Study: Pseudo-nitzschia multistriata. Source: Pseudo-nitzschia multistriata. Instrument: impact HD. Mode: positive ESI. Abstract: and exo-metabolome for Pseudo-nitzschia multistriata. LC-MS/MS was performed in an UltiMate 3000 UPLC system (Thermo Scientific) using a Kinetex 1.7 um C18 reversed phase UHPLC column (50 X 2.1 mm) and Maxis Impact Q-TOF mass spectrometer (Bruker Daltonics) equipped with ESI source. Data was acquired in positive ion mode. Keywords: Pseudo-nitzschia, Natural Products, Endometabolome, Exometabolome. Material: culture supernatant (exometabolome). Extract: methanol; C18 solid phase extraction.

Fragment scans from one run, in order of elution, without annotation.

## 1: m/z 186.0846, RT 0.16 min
m/z (Th)	rel_int
186.0843	1000
181.0064	120
174.9563	160
146.9279	54
144.9737	67
138.9843	73
138.0564	57
126.9998	73
126.0013	73
102.9569	54
100.0334	85
95.0446	58
82.0203	169

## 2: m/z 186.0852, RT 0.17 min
m/z (Th)	rel_int
186.0844	1000
180.9999	117
174.9518	125
138.9852	117
136.9153	106
129.0329	55
126.0019	84
120.9676	61
118.9300	50
116.9328	51
97.9259	57
91.0119	86
90.9024	64
82.0194	445
81.0253	64

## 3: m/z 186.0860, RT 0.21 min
m/z (Th)	rel_int
186.0851	168
160.0160	122
152.9755	165
143.9950	43
143.0024	57
139.9688	74
138.9924	302
137.9956	266
136.9942	1000
134.9612	245
120.9782	115
120.9437	46
119.9825	87
118.9809	523
116.9477	202
110.9638	60
102.9643	53
102.9286	106
101.9682	45
101.9082	47
100.9671	209
98.9331	567
84.9155	228
82.9511	47
82.0205	69

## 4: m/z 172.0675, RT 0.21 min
m/z (Th)	rel_int
172.0677	311
162.0116	122
160.0137	157
155.0285	75
147.9975	107
146.9989	153
145.9968	277
142.0014	95
138.9918	569
138.9573	72
137.9976	305
136.9949	1000
127.9831	167
124.9738	204
123.9822	145
122.9764	477
120.9788	383
119.9837	183
118.9808	935
117.9969	112
109.9706	75
106.9608	160
106.9243	86
105.9632	154
104.9627	567
102.9647	166
102.9301	182
100.9670	439
99.9834	73
98.9361	73
88.9090	109
87.9499	75
86.9495	311
84.9148	706
82.9552	138
68.9332	209

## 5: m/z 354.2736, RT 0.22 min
m/z (Th)	rel_int
276.9598	52
268.9296	65
257.9588	83
256.9062	63
253.9506	56
252.9514	202
250.9169	117
248.9563	103
246.9133	52
236.9378	149
235.9387	102
234.9743	67
234.9394	1000
233.9788	119
232.9763	205
222.9203	67
220.9603	173
219.9614	178
218.9600	598
216.9255	251
206.9412	182
202.9440	49
200.9469	81
198.9139	170
194.9188	53
192.9597	64
190.9609	188
182.9338	77
178.9424	99
176.9868	74
164.9603	53
162.9617	94
152.9747	85
120.9427	50
102.9289	103
84.9149	219

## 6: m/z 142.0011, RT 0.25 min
m/z (Th)	rel_int
137.9664	47
136.9977	55
135.9648	88
126.0013	235
118.9812	61
113.9957	70
112.9901	1000
111.9823	325

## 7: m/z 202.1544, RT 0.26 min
m/z (Th)	rel_int
202.1551	269
123.0797	65
103.0538	59
102.0502	1000
85.0201	161
84.0361	190
81.0244	41

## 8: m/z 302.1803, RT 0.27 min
m/z (Th)	rel_int
302.1819	189
128.0708	92
123.0797	383
103.0539	52
102.0504	1000
84.0361	78
81.0245	116

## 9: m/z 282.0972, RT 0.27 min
m/z (Th)	rel_int
253.0922	169
223.0789	41
221.1170	135
204.0882	66
144.0149	71
137.0475	107
124.0498	608
123.0421	1000
122.0340	79
110.0321	438

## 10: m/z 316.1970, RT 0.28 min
m/z (Th)	rel_int
316.1982	168
128.0708	110
123.0797	344
115.0002	111
103.0543	41
102.0505	1000
95.0432	44
84.0364	71
81.0240	118

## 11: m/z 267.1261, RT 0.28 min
m/z (Th)	rel_int
267.1264	236
249.1135	45
239.1286	276
237.1128	239
221.1154	43
209.1157	322
174.0735	50
167.0630	109
144.0147	64
139.0634	152
124.0493	256
123.0418	900
122.0341	1000
110.0317	62
82.0057	44
80.9992	429

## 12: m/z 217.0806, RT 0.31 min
m/z (Th)	rel_int
217.0819	772
215.1205	215
198.0880	287
191.0341	70
177.0791	64
175.9947	57
175.0667	81
170.0625	64
169.0726	112
169.0068	81
168.0721	405
160.0745	63
152.9735	143
150.9936	79
150.0565	52
148.9810	99
144.0470	69
143.0941	108
142.0888	1000
140.0731	105
134.9617	102
134.0629	63
132.9955	64
132.9833	54
130.9691	60
124.0745	60
123.0393	52
122.0582	178
122.0328	52
116.9482	134
116.0704	54
114.9692	53
112.9526	101
98.9349	275
95.0061	63
84.9142	182

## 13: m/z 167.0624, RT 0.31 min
m/z (Th)	rel_int
167.0627	127
139.0639	234
138.9936	43
136.9951	86
123.0420	66
122.0338	289
120.9444	47
118.9810	88
102.9290	165
84.9149	565
82.0025	59
80.9994	1000

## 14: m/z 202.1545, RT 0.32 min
m/z (Th)	rel_int
202.1552	310
123.0797	70
103.0547	61
102.0502	1000
85.0201	182
84.0362	167
81.0241	78

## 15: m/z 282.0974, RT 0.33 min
m/z (Th)	rel_int
253.0921	167
223.0795	43
221.1161	117
204.0886	83
186.1218	87
186.0849	308
144.0148	104
137.0476	128
124.0494	615
123.0420	1000
122.0343	92
110.0318	433

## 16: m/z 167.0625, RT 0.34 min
m/z (Th)	rel_int
167.0630	109
139.0627	195
136.9945	83
123.0405	70
122.0328	237
107.0320	43
102.9291	58
84.9153	254
82.0005	55
80.9990	1000

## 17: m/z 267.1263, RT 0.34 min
m/z (Th)	rel_int
267.1273	280
239.1290	281
237.1131	281
221.1168	86
209.1148	381
192.0860	57
191.1037	47
174.0731	43
172.0673	70
167.0650	57
144.0157	79
139.0641	170
138.0569	41
137.0479	43
124.0487	200
123.0418	882
122.0344	1000
110.0314	101
80.9993	450

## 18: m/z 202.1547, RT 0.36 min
m/z (Th)	rel_int
202.1553	312
200.1037	45
123.0801	48
103.0531	47
102.0503	1000
85.0201	151
84.0361	166
81.0241	54

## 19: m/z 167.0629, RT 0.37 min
m/z (Th)	rel_int
167.0624	145
140.0687	43
139.0646	161
123.0412	104
122.0347	382
120.0436	42
110.0311	43
109.0248	41
102.9311	45
84.9154	153
82.0023	43
80.9992	1000

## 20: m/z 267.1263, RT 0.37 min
m/z (Th)	rel_int
267.1275	346
239.1285	306
237.1124	273
221.1173	62
210.1180	70
209.1154	340
172.0687	41
167.0627	71
150.0322	45
149.0579	50
144.0134	64
139.0634	115
137.0475	48
124.0492	300
123.0414	763
122.0339	1000
110.0315	57
80.9990	469

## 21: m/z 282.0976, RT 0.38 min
m/z (Th)	rel_int
253.0921	194
221.1169	125
204.0880	62
186.0850	134
144.0141	89
137.0475	121
125.0527	49
124.0498	640
123.0423	1000
122.0338	71
110.0319	489

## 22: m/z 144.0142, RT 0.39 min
m/z (Th)	rel_int
144.0141	282
126.0007	243
113.9936	62
112.9903	1000
111.9824	319

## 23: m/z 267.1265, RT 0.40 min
m/z (Th)	rel_int
267.1271	348
249.1160	58
239.1295	309
237.1129	322
221.1174	66
210.1180	49
209.1153	466
192.0857	60
167.0620	65
139.0632	135
124.0496	293
123.0414	779
122.0340	1000
110.0318	61
80.9992	433

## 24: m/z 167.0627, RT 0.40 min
m/z (Th)	rel_int
167.0636	135
139.0643	281
135.0301	47
123.0383	80
122.0337	414
120.0411	82
118.9787	53
110.0287	75
84.9158	194
82.0045	59
80.9990	1000

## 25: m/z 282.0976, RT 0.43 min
m/z (Th)	rel_int
253.0919	204
221.1167	144
204.0883	64
144.0145	83
137.0472	99
124.0495	615
123.0421	1000
122.0338	60
110.0319	462

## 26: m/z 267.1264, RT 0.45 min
m/z (Th)	rel_int
267.1270	222
249.1130	53
239.1289	217
237.1123	199
210.1189	56
209.1150	369
202.0716	49
174.0732	95
167.0633	218
150.0324	52
144.0132	63
139.0631	198
138.0575	41
137.0470	62
124.0489	211
123.0418	709
122.0340	1000
110.0320	47
82.0047	70
80.9992	400

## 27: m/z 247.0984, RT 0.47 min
m/z (Th)	rel_int
247.0985	1000
220.1022	54
219.1008	415
204.0829	61
203.0739	119
202.0720	824
200.0561	40
191.1020	53
189.0857	54
187.0478	62
184.0599	128
178.0696	125
176.0761	95
175.0733	129
174.0733	988
173.0662	78
172.0583	75
161.0406	406
160.0562	520
159.0467	104
150.0694	53
148.0778	51
148.0524	45
147.0565	65
146.0374	48
135.0446	47
134.0389	88
133.0399	251
123.0417	163
122.0339	102
121.0389	47
119.0230	42
110.0286	42
106.0243	107
80.9988	93

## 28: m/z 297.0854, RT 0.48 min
m/z (Th)	rel_int
297.0852	119
188.0906	56
123.0402	132
122.0341	1000
80.9992	68

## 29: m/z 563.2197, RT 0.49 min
m/z (Th)	rel_int
563.2194	338
545.2101	100
442.1495	54
283.1036	165
282.0949	90
281.0894	110
265.0910	108
264.0847	196
263.0768	202
254.0975	60
253.0913	232
249.1134	55
221.1161	219
167.0626	46
125.0529	70
124.0496	1000
123.0420	811
122.0339	114
110.0318	399

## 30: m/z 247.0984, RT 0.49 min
m/z (Th)	rel_int
247.0985	1000
229.0848	39
220.1059	47
219.1001	417
203.0769	73
202.0718	867
200.0558	64
190.0947	38
189.0853	89
187.0473	55
184.0598	113
178.0690	121
176.0772	96
175.0730	161
174.0733	921
173.0651	142
172.0563	42
161.0409	363
160.0560	622
159.0481	95
148.0778	39
148.0543	72
147.0573	56
134.0353	86
133.0403	234
123.0417	199
122.0337	90
121.0388	41
119.0212	41
118.0148	45
106.0245	112
80.9999	81

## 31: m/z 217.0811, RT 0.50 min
m/z (Th)	rel_int
217.0813	303
198.0852	96
168.0717	358
150.9349	67
150.0576	145
143.0951	55
142.0894	1000
140.0711	45
124.0739	63
123.0427	41
80.9993	45

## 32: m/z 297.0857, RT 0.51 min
m/z (Th)	rel_int
297.0857	116
188.0901	62
123.0399	153
122.0339	1000
80.9991	74

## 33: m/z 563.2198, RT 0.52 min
m/z (Th)	rel_int
563.2205	345
545.2089	91
442.1526	58
283.1042	186
282.0950	74
281.0894	128
265.0909	111
264.0850	251
263.0762	249
254.0976	84
253.0916	265
249.1153	105
233.0647	41
221.1161	224
167.0631	49
149.0502	46
137.0469	54
125.0529	79
124.0495	1000
123.0419	952
122.0341	134
110.0319	463

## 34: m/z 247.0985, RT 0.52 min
m/z (Th)	rel_int
247.0985	951
219.1005	417
203.0734	97
202.0719	926
200.0554	60
191.1009	69
189.0866	85
187.0459	63
184.0587	102
178.0700	104
176.0785	121
175.0714	156
174.0732	1000
173.0658	117
172.0565	46
161.0409	342
160.0558	548
159.0479	81
150.0705	56
148.0538	56
147.0564	62
144.0119	46
134.0313	82
133.0405	262
132.0328	48
123.0421	192
122.0335	114
121.0378	44
119.0220	44
118.0156	43
110.0306	45
106.0243	104
80.9989	83

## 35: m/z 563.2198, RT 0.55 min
m/z (Th)	rel_int
563.2201	321
545.2087	75
442.1505	43
283.1042	159
282.0978	50
281.0897	90
265.0925	107
264.0840	169
263.0764	156
254.0983	70
253.0915	253
249.1129	83
233.0634	40
221.1161	206
167.0625	53
125.0541	60
124.0497	1000
123.0419	792
122.0342	117
110.0316	406

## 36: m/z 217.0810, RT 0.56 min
m/z (Th)	rel_int
217.0808	180
198.0872	179
168.0714	371
150.9364	82
150.0570	67
143.0923	130
142.0887	1000
140.0730	45
138.0580	50
130.0278	45
124.0753	61
123.0408	105
122.0590	49

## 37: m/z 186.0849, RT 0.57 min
m/z (Th)	rel_int
186.0850	1000
168.0738	10
150.0595	10
138.0572	23
110.0567	33
100.0341	62
94.0224	32
83.0233	11
83.0042	60
82.0197	232

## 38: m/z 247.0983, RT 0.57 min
m/z (Th)	rel_int
247.0981	878
221.1175	69
219.1002	347
204.0785	41
203.0742	110
202.0719	856
200.0566	50
191.1013	55
189.0853	54
187.0465	59
184.0591	99
178.0688	78
176.0773	101
175.0722	163
174.0732	1000
173.0649	91
172.0569	68
161.0401	345
160.0558	546
159.0471	101
157.0443	41
150.0700	51
148.0530	54
147.0563	43
134.0367	86
133.0399	201
132.0323	47
123.0424	274
122.0341	99
106.0249	102
80.9986	131

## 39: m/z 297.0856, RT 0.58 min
m/z (Th)	rel_int
297.0863	127
191.0655	82
188.0895	77
163.0666	192
154.0111	84
144.0144	76
123.0398	226
122.0338	1000
80.9988	65

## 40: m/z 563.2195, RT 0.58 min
m/z (Th)	rel_int
563.2212	284
546.2106	53
545.2094	69
283.1052	170
282.0983	63
281.0885	113
265.0933	91
264.0849	179
263.0776	206
254.0986	101
253.0918	253
249.1163	78
221.1169	203
167.0627	58
144.0132	45
125.0540	62
124.0498	1000
123.0414	830
122.0345	120
110.0326	351
